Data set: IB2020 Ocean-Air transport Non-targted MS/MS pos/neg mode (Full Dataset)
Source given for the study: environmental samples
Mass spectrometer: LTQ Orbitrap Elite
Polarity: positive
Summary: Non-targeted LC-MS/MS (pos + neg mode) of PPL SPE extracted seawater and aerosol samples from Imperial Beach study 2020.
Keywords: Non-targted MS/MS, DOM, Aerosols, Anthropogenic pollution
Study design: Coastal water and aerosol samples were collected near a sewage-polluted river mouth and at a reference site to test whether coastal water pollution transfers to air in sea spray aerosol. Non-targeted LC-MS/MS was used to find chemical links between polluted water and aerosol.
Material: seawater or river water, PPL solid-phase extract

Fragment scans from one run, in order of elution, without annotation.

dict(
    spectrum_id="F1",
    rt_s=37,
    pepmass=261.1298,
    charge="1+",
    msms=[(92.9645, 200), (124.0751, 212), (187.0740, 285), (201.0878, 251), (201.1242, 496), (215.1051, 519), (215.1418, 274), (216.0995, 425), (217.0959, 332), (217.1334, 367), (219.0996, 326), (229.1188, 296), (233.0914, 327), (243.0750, 270), (243.1104, 885), (243.1352, 1000), (246.1086, 267)]
)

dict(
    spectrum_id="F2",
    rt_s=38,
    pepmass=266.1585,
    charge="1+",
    msms=[(73.0279, 14), (101.0591, 7), (103.0383, 18), (147.0645, 10), (175.0592, 14), (248.0895, 15), (248.1257, 5), (249.0877, 5), (249.1218, 14), (266.1565, 1000)]
)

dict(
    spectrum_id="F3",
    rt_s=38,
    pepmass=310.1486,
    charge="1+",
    msms=[(74.0593, 131), (103.0381, 233), (116.0700, 65), (124.1106, 73), (130.0853, 272), (144.0644, 206), (148.0958, 593), (158.0801, 1000), (180.1004, 89), (218.1008, 995), (260.1111, 94), (278.1212, 383), (292.0759, 46), (292.1111, 88), (292.1358, 53), (292.1555, 51), (293.1114, 174), (293.1496, 69)]
)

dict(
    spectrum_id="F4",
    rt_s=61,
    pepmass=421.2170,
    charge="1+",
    msms=[(72.0801, 1000), (127.0390, 21), (168.0647, 21), (231.1326, 200), (347.1217, 21), (357.1043, 42), (359.1228, 34), (361.0988, 27), (375.1176, 63), (377.1320, 24), (385.0996, 43), (403.0719, 20), (403.1104, 115), (404.0978, 25)]
)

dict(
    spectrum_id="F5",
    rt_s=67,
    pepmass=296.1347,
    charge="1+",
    msms=[(100.0748, 228), (164.0684, 175), (166.0489, 150), (187.1904, 148), (206.0797, 174), (225.0923, 161), (232.0946, 169), (234.0744, 384), (250.0681, 535), (250.1068, 299), (251.1006, 286), (260.0532, 197), (260.0900, 164), (264.1216, 169), (278.0606, 573), (278.0974, 1000), (278.1392, 361), (279.0959, 345)]
)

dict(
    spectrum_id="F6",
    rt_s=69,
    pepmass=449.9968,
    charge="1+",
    msms=[(59.0598, 244), (171.0750, 33), (188.0685, 50), (194.0267, 25), (220.0407, 41), (221.0492, 586), (237.0409, 21), (264.0314, 74), (265.0387, 1000), (386.1257, 26), (404.0988, 28), (432.0908, 48), (432.1395, 70), (449.9966, 180)]
)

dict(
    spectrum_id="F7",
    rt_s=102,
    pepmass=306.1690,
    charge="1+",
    msms=[(218.1166, 50), (233.0795, 53), (244.0957, 61), (245.1297, 141), (246.1112, 71), (261.0866, 92), (261.1243, 211), (262.1067, 74), (263.1013, 77), (263.1382, 128), (271.1061, 98), (275.1014, 50), (279.0966, 81), (279.1316, 98), (289.0815, 245), (289.1170, 1000), (289.1512, 93), (290.0995, 110)]
)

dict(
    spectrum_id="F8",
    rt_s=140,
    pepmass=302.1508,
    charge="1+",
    msms=[(284.1081, 5), (302.1500, 1000)]
)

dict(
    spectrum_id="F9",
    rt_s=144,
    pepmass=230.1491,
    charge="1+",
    msms=[(170.1168, 9), (198.1118, 6), (198.1476, 30), (202.0846, 22), (202.1200, 6), (230.1496, 1000)]
)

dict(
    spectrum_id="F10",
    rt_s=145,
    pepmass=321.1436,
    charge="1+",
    msms=[(231.1556, 22), (232.0945, 7), (259.1049, 8), (259.1490, 14), (261.0837, 8), (261.1231, 11), (275.1046, 25), (275.1385, 18), (277.1168, 13), (277.1562, 19), (285.1195, 9), (289.1165, 100), (293.1151, 10), (293.1477, 8), (303.0942, 34), (303.1387, 295), (304.1161, 10), (321.1443, 1000)]
)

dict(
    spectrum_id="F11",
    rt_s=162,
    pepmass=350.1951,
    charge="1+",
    msms=[(260.0896, 5), (286.1057, 15), (290.0999, 11), (304.1174, 23), (304.1543, 6), (305.1463, 8), (306.1693, 6), (314.1010, 10), (314.1373, 6), (318.0900, 8), (322.1278, 7), (332.0740, 6), (332.1116, 48), (332.1528, 26), (332.1856, 21), (333.1057, 9), (333.1415, 11), (350.1926, 1000)]
)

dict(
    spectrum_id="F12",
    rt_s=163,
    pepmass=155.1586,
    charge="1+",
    msms=[(91.0535, 158), (92.0597, 275), (121.0972, 710), (155.1581, 1000)]
)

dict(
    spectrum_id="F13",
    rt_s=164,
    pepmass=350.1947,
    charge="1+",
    msms=[(258.1111, 6), (260.1275, 6), (286.1088, 8), (290.1039, 7), (304.1177, 22), (305.1125, 6), (314.1041, 11), (314.1360, 9), (318.0984, 7), (322.1240, 8), (332.0757, 5), (332.1132, 48), (332.1507, 30), (332.1833, 26), (333.1424, 14), (350.1945, 1000)]
)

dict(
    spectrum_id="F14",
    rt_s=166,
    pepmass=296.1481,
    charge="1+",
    msms=[(149.0951, 53), (160.0746, 14), (165.0899, 98), (191.1054, 78), (192.1006, 38), (208.1319, 43), (222.1110, 18), (223.1312, 41), (232.1315, 26), (238.1059, 101), (250.1075, 35), (250.1422, 263), (254.1369, 35), (264.1202, 15), (278.0995, 48), (278.1361, 32), (278.1761, 21), (296.1490, 1000)]
)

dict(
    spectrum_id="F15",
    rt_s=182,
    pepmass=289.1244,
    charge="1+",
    msms=[(215.1046, 7), (227.1191, 9), (229.0798, 7), (229.1207, 6), (243.1001, 13), (243.1359, 7), (245.1281, 20), (257.0929, 6), (257.1271, 6), (261.1255, 9), (271.1063, 296), (271.1323, 9), (289.1206, 1000)]
)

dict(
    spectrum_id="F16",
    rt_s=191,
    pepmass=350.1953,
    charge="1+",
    msms=[(275.1366, 146), (277.1205, 116), (287.1288, 146), (291.1311, 208), (301.1152, 128), (305.1089, 189), (305.1454, 264), (306.1309, 115), (307.1635, 130), (315.1279, 171), (319.0905, 115), (319.1260, 544), (323.1266, 106), (333.1031, 311), (333.1413, 1000), (333.1801, 128), (334.1262, 178), (350.1924, 729)]
)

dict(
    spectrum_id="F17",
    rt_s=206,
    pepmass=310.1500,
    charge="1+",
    msms=[(124.0748, 27), (232.0953, 52), (236.1269, 30), (246.1113, 77), (250.1065, 69), (260.0907, 36), (264.1214, 116), (274.1068, 46), (274.1768, 24), (277.9642, 31), (278.0639, 25), (278.0996, 78), (282.1327, 34), (292.0792, 51), (292.1152, 293), (292.1513, 103), (292.1917, 62), (310.1504, 1000)]
)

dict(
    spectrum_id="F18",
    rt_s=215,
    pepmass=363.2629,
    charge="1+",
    msms=[(363.1517, 28), (363.1962, 206), (363.2618, 1000)]
)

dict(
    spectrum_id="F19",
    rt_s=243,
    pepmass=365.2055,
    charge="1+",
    msms=[(301.1431, 7), (305.1140, 7), (305.1458, 7), (315.1300, 6), (319.1200, 6), (319.1602, 6), (329.1390, 6), (333.1057, 8), (333.1429, 16), (347.1142, 10), (347.1565, 19), (347.2001, 6), (348.1459, 7), (365.2052, 1000)]
)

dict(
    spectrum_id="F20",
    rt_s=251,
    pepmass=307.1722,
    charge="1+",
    msms=[(185.1355, 1000), (186.1387, 71), (307.1716, 674)]
)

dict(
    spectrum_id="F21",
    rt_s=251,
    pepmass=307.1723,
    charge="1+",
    msms=[(185.1354, 1000), (186.1387, 81), (307.1715, 778)]
)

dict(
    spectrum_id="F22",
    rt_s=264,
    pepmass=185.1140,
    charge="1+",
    msms=[(129.0692, 9), (143.0848, 9), (157.0641, 15), (157.1002, 34), (161.0376, 11), (170.1087, 11), (185.1152, 1000)]
)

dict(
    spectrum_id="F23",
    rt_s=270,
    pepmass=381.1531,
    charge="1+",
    msms=[(231.1005, 66), (257.1158, 85), (271.1308, 72), (275.1235, 73), (289.1053, 73), (289.1383, 68), (291.1332, 81), (299.1271, 103), (303.1231, 121), (317.1382, 195), (321.1382, 119), (335.1154, 92), (335.1537, 126), (339.1177, 77), (345.1332, 130), (349.1363, 241), (363.1443, 259), (381.1491, 1000)]
)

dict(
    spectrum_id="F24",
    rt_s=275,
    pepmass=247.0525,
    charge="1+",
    msms=[(159.0798, 11), (159.1164, 11), (173.0943, 18), (187.0740, 15), (187.1103, 25), (201.0884, 15), (201.1257, 24), (205.1192, 15), (219.1005, 11), (219.1192, 21), (219.1373, 11), (227.0482, 33), (229.0848, 12), (229.1914, 19), (238.1976, 10), (241.0632, 21), (245.0590, 10), (247.0523, 1000)]
)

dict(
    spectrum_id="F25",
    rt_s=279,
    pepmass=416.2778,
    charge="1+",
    msms=[(138.1270, 50), (176.1416, 20), (177.1503, 58), (178.1583, 38), (188.1419, 31), (190.1579, 236), (191.1619, 27), (218.1896, 33), (246.2193, 21), (259.1302, 42), (274.2149, 486), (275.2188, 82), (370.2711, 33), (380.2563, 122), (381.2588, 31), (398.2665, 1000), (399.2695, 294), (416.2822, 984)]
)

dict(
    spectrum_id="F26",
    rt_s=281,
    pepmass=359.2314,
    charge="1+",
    msms=[(107.0846, 67), (122.0955, 68), (133.1002, 107), (135.0795, 139), (149.0950, 194), (160.1111, 48), (161.0950, 155), (164.1059, 146), (176.1058, 95), (178.1214, 94), (188.1054, 39), (196.1320, 148), (205.1322, 899), (233.1274, 62), (251.1376, 84), (312.1933, 39), (341.2209, 53), (359.2328, 1000)]
)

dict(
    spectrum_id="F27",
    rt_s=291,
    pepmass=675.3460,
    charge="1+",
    msms=[(176.1057, 241), (177.1098, 33), (206.1162, 31), (234.1109, 33), (293.1466, 6), (601.3438, 233), (602.3472, 97), (603.3505, 16), (675.3436, 1000)]
)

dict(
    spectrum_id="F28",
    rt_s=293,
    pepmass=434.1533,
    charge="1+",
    msms=[(138.1267, 399), (139.1301, 38), (306.2406, 116), (307.2435, 29), (434.1516, 1000)]
)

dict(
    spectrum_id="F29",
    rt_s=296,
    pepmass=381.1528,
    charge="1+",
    msms=[(215.1055, 66), (229.1204, 59), (257.1147, 82), (271.1313, 72), (275.1242, 89), (285.1101, 76), (289.1017, 62), (289.1413, 66), (299.1268, 80), (303.1225, 106), (317.1383, 120), (321.1366, 70), (335.1465, 138), (345.1330, 79), (349.1342, 147), (363.1437, 177), (363.1859, 89), (381.1472, 1000)]
)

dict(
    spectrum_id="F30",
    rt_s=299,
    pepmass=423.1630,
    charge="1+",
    msms=[(241.1182, 57), (285.1102, 70), (299.1250, 74), (313.1408, 57), (317.1367, 69), (327.1193, 74), (331.1470, 57), (341.1345, 76), (345.1339, 79), (359.1470, 86), (361.1570, 66), (363.1437, 83), (373.1275, 78), (377.1584, 104), (391.1410, 91), (405.1477, 139), (405.1909, 61), (423.1588, 1000)]
)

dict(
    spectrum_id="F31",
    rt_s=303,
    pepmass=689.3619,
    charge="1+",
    msms=[(131.0845, 9), (190.1212, 251), (191.1257, 22), (220.1316, 112), (232.0807, 9), (241.2020, 10), (248.1262, 175), (249.1283, 8), (259.3200, 9), (259.7146, 9), (266.1844, 8), (307.1620, 23), (322.7776, 9), (615.3592, 199), (616.3545, 27), (642.8234, 8), (645.3956, 8), (689.3597, 1000)]
)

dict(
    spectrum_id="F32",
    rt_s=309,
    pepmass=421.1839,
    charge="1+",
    msms=[(198.8967, 82), (283.1307, 70), (315.1205, 76), (315.1531, 78), (329.1370, 80), (329.1729, 72), (339.1561, 85), (343.1165, 88), (343.1562, 84), (357.1671, 132), (359.1443, 76), (361.1249, 87), (377.1539, 102), (385.1626, 92), (389.1151, 86), (403.1272, 132), (403.1764, 180), (421.1892, 1000)]
)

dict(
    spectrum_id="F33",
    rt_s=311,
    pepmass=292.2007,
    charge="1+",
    msms=[(125.0699, 7), (209.1268, 73), (218.0812, 10), (218.1285, 22), (232.0587, 8), (232.0942, 24), (232.1337, 9), (246.1116, 22), (246.1476, 17), (248.1274, 9), (260.0891, 25), (260.1260, 53), (260.1461, 13), (264.1569, 9), (274.1060, 23), (274.1449, 28), (274.1917, 21), (292.1999, 1000)]
)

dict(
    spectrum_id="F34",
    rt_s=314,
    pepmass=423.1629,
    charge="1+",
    msms=[(285.1109, 49), (299.1248, 65), (303.1192, 52), (313.1400, 54), (317.1351, 58), (331.1541, 49), (345.1300, 75), (359.1528, 60), (359.1807, 54), (361.1617, 71), (363.1410, 52), (377.1592, 74), (379.1720, 53), (387.1786, 49), (391.1350, 72), (405.1469, 110), (405.2008, 74), (423.1580, 1000)]
)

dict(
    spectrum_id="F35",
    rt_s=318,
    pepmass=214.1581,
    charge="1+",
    msms=[(213.0687, 156), (214.0749, 105), (214.1315, 36), (214.1575, 1000)]
)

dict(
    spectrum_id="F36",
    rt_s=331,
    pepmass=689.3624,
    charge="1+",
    msms=[(82.9634, 27), (91.0613, 24), (135.9409, 25), (156.1018, 28), (176.1057, 399), (222.9719, 60), (242.2706, 28), (289.9957, 25), (313.1346, 24), (491.3343, 29), (601.3433, 396), (689.3611, 1000)]
)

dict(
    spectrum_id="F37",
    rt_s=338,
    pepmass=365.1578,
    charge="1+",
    msms=[(231.1358, 48), (241.1203, 63), (245.1152, 82), (259.1306, 83), (269.1151, 51), (273.1084, 56), (273.1456, 59), (287.1255, 125), (301.1413, 101), (305.1367, 87), (315.1196, 56), (319.1524, 117), (329.1357, 66), (329.1719, 72), (333.1313, 86), (347.1458, 145), (347.1841, 91), (365.1542, 1000)]
)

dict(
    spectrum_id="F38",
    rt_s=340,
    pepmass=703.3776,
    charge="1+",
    msms=[(179.1456, 16), (190.1213, 361), (191.1273, 28), (220.1317, 168), (221.9419, 11), (230.9618, 11), (248.1264, 288), (249.1312, 11), (305.1519, 12), (307.1635, 29), (339.1178, 11), (438.8033, 11), (457.3223, 10), (533.2822, 35), (615.3588, 292), (616.3613, 42), (647.2391, 14), (703.3754, 1000)]
)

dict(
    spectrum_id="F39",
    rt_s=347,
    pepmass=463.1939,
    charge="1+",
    msms=[(109.0634, 48), (123.0792, 45), (135.0791, 44), (161.0943, 47), (259.1301, 42), (325.1388, 45), (339.1557, 55), (353.1346, 46), (357.1662, 44), (367.1504, 66), (399.1755, 50), (417.1937, 63), (419.1591, 86), (419.2017, 54), (427.1700, 53), (431.1702, 79), (445.1796, 108), (463.1998, 1000)]
)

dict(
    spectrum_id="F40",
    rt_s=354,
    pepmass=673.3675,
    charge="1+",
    msms=[(156.1005, 37), (176.1059, 397), (177.1113, 38), (206.1163, 54), (234.1113, 62), (264.2276, 11), (330.2448, 11), (585.3501, 365), (586.3536, 68), (673.3655, 1000)]
)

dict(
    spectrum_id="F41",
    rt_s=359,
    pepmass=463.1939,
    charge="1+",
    msms=[(127.0386, 41), (135.0798, 38), (177.0905, 39), (255.1375, 47), (297.1111, 37), (339.1557, 40), (343.1525, 44), (357.1691, 52), (385.1630, 89), (399.1769, 48), (401.1932, 46), (403.1363, 44), (417.1858, 50), (419.1601, 59), (419.2017, 54), (431.1679, 71), (445.1819, 121), (463.1987, 1000)]
)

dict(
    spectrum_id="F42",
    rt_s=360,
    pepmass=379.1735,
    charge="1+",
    msms=[(245.1152, 66), (259.1302, 71), (269.1508, 54), (273.1462, 81), (283.1306, 65), (287.1254, 69), (301.1411, 133), (315.1570, 97), (319.1151, 62), (319.1526, 101), (329.1348, 59), (333.1674, 115), (335.1461, 57), (343.1528, 80), (347.1080, 69), (347.1465, 85), (361.1612, 139), (379.1700, 1000)]
)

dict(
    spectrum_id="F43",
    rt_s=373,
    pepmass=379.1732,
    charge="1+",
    msms=[(227.1063, 58), (241.1206, 57), (255.1369, 55), (259.1313, 65), (273.1465, 78), (283.1300, 59), (287.1253, 65), (287.1622, 57), (301.1409, 107), (305.1354, 60), (315.1555, 100), (319.1512, 100), (329.1342, 60), (333.1698, 89), (343.1495, 83), (347.1448, 81), (361.1614, 122), (379.1690, 1000)]
)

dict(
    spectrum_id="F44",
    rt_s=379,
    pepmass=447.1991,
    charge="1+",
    msms=[(151.0744, 35), (177.0898, 31), (245.1152, 32), (337.1407, 29), (341.1717, 32), (351.1553, 33), (355.1515, 43), (355.1873, 30), (369.1663, 42), (383.1819, 35), (387.1795, 31), (401.1932, 31), (403.1657, 46), (411.2146, 31), (415.1308, 31), (415.1724, 35), (429.1865, 83), (447.2035, 1000)]
)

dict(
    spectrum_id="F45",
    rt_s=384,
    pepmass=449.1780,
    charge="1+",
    msms=[(311.1281, 453), (315.1581, 379), (339.1569, 453), (343.1525, 424), (353.1747, 427), (357.1319, 385), (371.1473, 552), (371.1847, 387), (373.1605, 415), (385.1998, 425), (387.1745, 524), (389.1539, 514), (403.1740, 443), (405.1866, 759), (417.1481, 799), (417.1912, 379), (431.1626, 407), (431.2057, 1000)]
)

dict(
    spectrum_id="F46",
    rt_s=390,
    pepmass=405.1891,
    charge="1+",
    msms=[(267.1369, 36), (285.1459, 41), (299.1620, 44), (313.1419, 44), (327.1566, 75), (331.1504, 40), (341.1724, 70), (343.1862, 36), (345.1315, 44), (345.1675, 68), (359.1826, 82), (361.1584, 49), (373.1233, 66), (373.1615, 60), (387.1376, 41), (387.1773, 108), (387.2228, 43), (405.1853, 1000)]
)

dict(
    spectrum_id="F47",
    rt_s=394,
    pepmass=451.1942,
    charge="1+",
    msms=[(109.0635, 49), (147.0791, 46), (153.0896, 36), (161.0942, 40), (187.1097, 37), (203.1051, 40), (247.1308, 38), (295.1290, 40), (313.1405, 58), (317.1358, 44), (373.1631, 38), (375.1737, 43), (391.1742, 57), (407.2003, 42), (419.1661, 90), (433.1431, 46), (433.1880, 101), (451.1979, 1000)]
)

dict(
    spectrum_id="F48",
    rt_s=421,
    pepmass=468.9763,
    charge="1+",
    msms=[(169.0123, 59), (174.0667, 124), (175.0743, 54), (176.0781, 5), (186.0150, 19), (300.9706, 10), (324.0612, 6), (326.9498, 12), (342.0714, 12), (468.9754, 1000)]
)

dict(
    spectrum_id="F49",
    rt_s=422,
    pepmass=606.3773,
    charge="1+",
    msms=[(64.9154, 23), (68.9137, 28), (87.9454, 29), (95.8560, 26), (104.1064, 64), (171.7984, 29), (182.8354, 28), (184.0737, 53), (336.8688, 29), (366.8004, 27), (378.8187, 26), (409.2336, 32), (460.2361, 31), (478.2460, 271), (538.9998, 26), (574.2154, 26), (606.3762, 1000)]
)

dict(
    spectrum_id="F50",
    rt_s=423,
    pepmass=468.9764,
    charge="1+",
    msms=[(169.0122, 54), (174.0665, 120), (175.0742, 50), (176.0778, 5), (186.0148, 18), (300.9703, 11), (324.0602, 6), (326.9496, 12), (342.0712, 12), (468.9749, 1000)]
)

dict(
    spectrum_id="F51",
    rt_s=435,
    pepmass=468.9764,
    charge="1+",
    msms=[(169.0123, 49), (174.0667, 109), (175.0745, 45), (186.0151, 17), (300.9702, 9), (324.0614, 6), (326.9503, 12), (342.0715, 12), (468.9756, 1000)]
)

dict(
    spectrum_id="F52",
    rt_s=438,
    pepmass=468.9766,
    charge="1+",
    msms=[(169.0120, 51), (174.0663, 122), (175.0740, 48), (176.0773, 5), (186.0145, 20), (300.9699, 12), (326.9490, 13), (327.0463, 6), (342.0709, 12), (468.9744, 1000)]
)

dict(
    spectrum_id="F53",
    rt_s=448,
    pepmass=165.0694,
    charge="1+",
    msms=[(119.0847, 5), (123.0797, 8), (137.0586, 5), (137.0952, 7), (141.0645, 6), (147.0797, 7), (165.0689, 1000)]
)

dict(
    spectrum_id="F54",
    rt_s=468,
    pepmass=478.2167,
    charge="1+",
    msms=[(104.1060, 34), (112.1112, 1000), (238.2151, 78), (332.2926, 41), (350.3030, 375), (478.2096, 114)]
)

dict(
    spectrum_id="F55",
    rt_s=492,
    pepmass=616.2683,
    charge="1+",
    msms=[(236.1476, 110), (470.3443, 247), (488.3547, 1000), (616.2613, 42)]
)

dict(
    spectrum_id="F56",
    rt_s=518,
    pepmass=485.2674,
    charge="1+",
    msms=[(139.0145, 247), (177.0299, 25), (201.0332, 35), (213.0509, 94), (285.2405, 1000), (286.2438, 206), (405.2372, 48)]
)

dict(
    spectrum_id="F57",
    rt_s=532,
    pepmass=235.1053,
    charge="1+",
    msms=[(111.0527, 219), (151.0379, 552), (152.0412, 29), (235.1045, 1000)]
)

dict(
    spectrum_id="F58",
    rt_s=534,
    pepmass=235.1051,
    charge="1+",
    msms=[(111.0527, 171), (151.0379, 469), (152.0412, 15), (235.1045, 1000)]
)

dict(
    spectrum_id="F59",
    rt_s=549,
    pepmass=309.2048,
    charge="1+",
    msms=[(57.0693, 199), (133.1002, 51), (161.0952, 106), (175.1100, 66), (179.1055, 170), (193.1210, 425), (203.1053, 77), (207.1362, 82), (221.1155, 158), (225.1108, 47), (235.1310, 276), (235.1660, 106), (253.1417, 1000), (263.1618, 75), (277.1781, 193), (291.1585, 67), (291.1933, 455), (309.2059, 632)]
)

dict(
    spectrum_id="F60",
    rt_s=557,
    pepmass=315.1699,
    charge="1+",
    msms=[(114.9606, 27), (115.9669, 18), (116.9732, 22), (153.1015, 26), (154.1077, 456), (155.1113, 32), (170.0848, 820), (171.0883, 62), (181.0857, 23), (186.1639, 37), (315.1695, 1000)]
)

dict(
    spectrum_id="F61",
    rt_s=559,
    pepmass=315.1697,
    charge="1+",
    msms=[(114.9605, 23), (115.9668, 15), (116.9731, 19), (153.1015, 20), (154.1077, 349), (170.0847, 620), (181.0857, 23), (186.1639, 27), (251.0571, 19), (283.1123, 31), (315.1689, 1000)]
)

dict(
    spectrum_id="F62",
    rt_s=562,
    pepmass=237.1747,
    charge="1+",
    msms=[(179.1070, 5), (180.1085, 21), (181.1111, 36), (237.1739, 1000)]
)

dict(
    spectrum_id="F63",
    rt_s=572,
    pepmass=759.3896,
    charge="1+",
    msms=[(76.9062, 58), (172.1509, 65), (184.0717, 221), (185.9950, 57), (199.1694, 58), (221.8470, 57), (282.0347, 56), (333.1682, 85), (365.6585, 55), (528.9942, 64), (533.4042, 108), (601.2639, 62), (605.3255, 266), (644.3039, 115), (690.7556, 54), (703.3115, 60), (715.3867, 108), (759.3868, 1000)]
)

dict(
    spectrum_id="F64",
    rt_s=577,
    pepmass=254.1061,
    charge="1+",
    msms=[(158.0145, 13), (182.0138, 38), (239.0818, 451), (254.1052, 1000)]
)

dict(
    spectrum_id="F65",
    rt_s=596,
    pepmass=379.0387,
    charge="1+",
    msms=[(81.0691, 22), (95.0846, 41), (109.1000, 33), (115.0378, 144), (123.1154, 23), (155.0094, 118), (165.0899, 21), (169.0251, 79), (191.1047, 37), (192.1133, 37), (193.0838, 22), (203.1417, 23), (205.0843, 146), (219.1003, 56), (219.1727, 29), (220.1077, 1000), (237.1098, 144), (252.1337, 926)]
)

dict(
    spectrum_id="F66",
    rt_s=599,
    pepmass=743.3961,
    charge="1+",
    msms=[(124.9996, 10), (184.0721, 55), (195.0016, 42), (323.0871, 12), (367.1112, 10), (433.2168, 17), (455.1626, 10), (488.4374, 8), (499.5896, 10), (543.2139, 46), (601.4252, 25), (663.4604, 104), (664.4655, 41), (687.3201, 22), (688.3271, 12), (725.4084, 18), (736.7427, 9), (743.3929, 1000)]
)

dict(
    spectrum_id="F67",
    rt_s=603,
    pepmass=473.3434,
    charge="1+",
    msms=[(473.2833, 252), (473.3406, 1000)]
)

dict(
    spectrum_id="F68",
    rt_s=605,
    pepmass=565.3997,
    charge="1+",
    msms=[(107.0850, 254), (114.0994, 233), (119.8803, 282), (181.8477, 234), (199.0612, 280), (237.1108, 421), (237.1465, 340), (273.1252, 655), (317.9621, 245), (324.7638, 251), (326.2465, 244), (333.1691, 280), (437.2273, 249), (500.4411, 287), (506.5054, 242), (509.1111, 1000), (517.3748, 289), (544.2875, 288)]
)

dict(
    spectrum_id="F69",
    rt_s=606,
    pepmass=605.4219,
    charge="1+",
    msms=[(61.0383, 7), (66.0263, 6), (165.0903, 10), (182.8444, 6), (191.9220, 7), (195.0026, 8), (199.0511, 8), (209.1173, 11), (232.1304, 7), (237.1125, 12), (252.2668, 7), (276.1028, 7), (300.7234, 7), (378.0571, 8), (378.2205, 7), (410.1136, 7), (433.2540, 13), (605.4188, 1000)]
)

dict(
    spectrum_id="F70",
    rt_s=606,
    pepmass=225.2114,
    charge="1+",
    msms=[(125.0954, 9), (126.0986, 20), (127.1006, 11), (154.1298, 16), (155.1323, 19), (205.0636, 18), (219.0785, 18), (225.2105, 1000)]
)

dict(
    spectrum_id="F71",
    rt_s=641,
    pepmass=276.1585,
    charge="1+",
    msms=[(275.0805, 14), (275.9979, 112), (276.0927, 182), (276.1571, 1000), (276.2313, 39)]
)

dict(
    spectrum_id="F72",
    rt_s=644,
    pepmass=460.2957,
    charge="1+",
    msms=[(250.0611, 115), (320.1387, 583), (390.2165, 1000), (460.2946, 29)]
)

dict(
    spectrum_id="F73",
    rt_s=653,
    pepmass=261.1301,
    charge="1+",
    msms=[(149.0955, 6), (261.1289, 1000)]
)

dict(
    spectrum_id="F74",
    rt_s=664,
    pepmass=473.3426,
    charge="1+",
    msms=[(473.2378, 160), (473.3412, 1000)]
)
